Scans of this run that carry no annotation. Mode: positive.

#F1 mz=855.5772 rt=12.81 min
855.5782 = 100, 311.2946 = 14, 312.2955 = 3

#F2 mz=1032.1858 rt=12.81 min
1032.1841 = 100, 311.2986 = 12, 966.1448 = 8, 965.6494 = 6, 944.1354 = 6, 966.6377 = 5, 922.1214 = 5, 944.6372 = 4, 943.6259 = 4, 988.1749 = 3, 900.1024 = 3, 899.5975 = 3, 988.6555 = 2, 312.3060 = 2

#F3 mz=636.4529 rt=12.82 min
636.4531 = 100, 283.2666 = 7, 311.2935 = 3, 634.9395 = 2, 633.4569 = 2

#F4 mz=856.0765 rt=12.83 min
856.0787 = 100, 311.2956 = 13, 312.2978 = 4, 853.5522 = 1

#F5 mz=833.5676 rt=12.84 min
833.5649 = 100, 311.2971 = 15, 831.5681 = 3, 184.0761 = 2, 312.3037 = 2

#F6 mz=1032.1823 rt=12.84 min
1032.1864 = 100, 311.2986 = 13, 944.1318 = 10, 965.6360 = 5, 944.6348 = 5, 987.6658 = 5, 966.1555 = 5, 967.1499 = 5, 966.6555 = 5, 312.2969 = 4, 921.6151 = 4, 945.6249 = 3, 988.1738 = 3, 922.6357 = 3

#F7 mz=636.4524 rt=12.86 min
636.4526 = 100, 311.2982 = 5, 634.4563 = 4

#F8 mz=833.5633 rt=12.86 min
833.5637 = 100, 311.2954 = 12, 312.2987 = 3, 831.5626 = 1

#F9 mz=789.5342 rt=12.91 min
789.5351 = 100, 184.0753 = 31, 311.2948 = 14, 312.2975 = 8, 787.5956 = 5, 786.5059 = 5

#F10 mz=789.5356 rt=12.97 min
789.5358 = 100, 184.0744 = 31, 311.2924 = 15, 786.6121 = 4

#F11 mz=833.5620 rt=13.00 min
833.5608 = 100, 311.2947 = 13, 312.2971 = 3, 481.2592 = 1, 267.2637 = 1, 437.2298 = 1, 184.0739 = 1

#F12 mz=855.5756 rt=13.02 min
855.5743 = 100, 311.2961 = 12, 312.2983 = 3, 481.2674 = 1, 525.2870 = 1, 853.8773 = 1, 811.5468 = 1, 852.5605 = 1, 812.0577 = 1, 569.3298 = 1, 853.5320 = 1, 527.4008 = 1

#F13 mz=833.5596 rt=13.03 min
833.5612 = 100, 311.2941 = 13, 312.3001 = 3, 437.2333 = 1, 393.2122 = 1, 831.5975 = 1

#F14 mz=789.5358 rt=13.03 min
789.5356 = 100, 184.0724 = 14, 311.2973 = 11, 786.0201 = 2

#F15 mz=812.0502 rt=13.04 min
812.0496 = 100, 311.2954 = 13, 184.0741 = 6, 312.2981 = 2, 481.2669 = 1, 185.0723 = 1

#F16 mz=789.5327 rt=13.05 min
789.5356 = 100, 184.0739 = 19, 311.2958 = 12, 312.3026 = 4, 786.6025 = 4

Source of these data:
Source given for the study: food metagenome
MS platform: maXis
Preparation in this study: Ethanol extraction of food samples; C18 reversed-phase UHPLC, Bruker maXis Impact QTOF, positive-mode data-dependent LC-MS/MS.
Run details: method: C18 RP-UHPLC, positive mode LC-MS/MS, Bruker maXis Impact; food description: coconut vanilla panna cotta; extract: ethanol
Dataset: GFOP - Food - Plate22 grain complex
MassIVE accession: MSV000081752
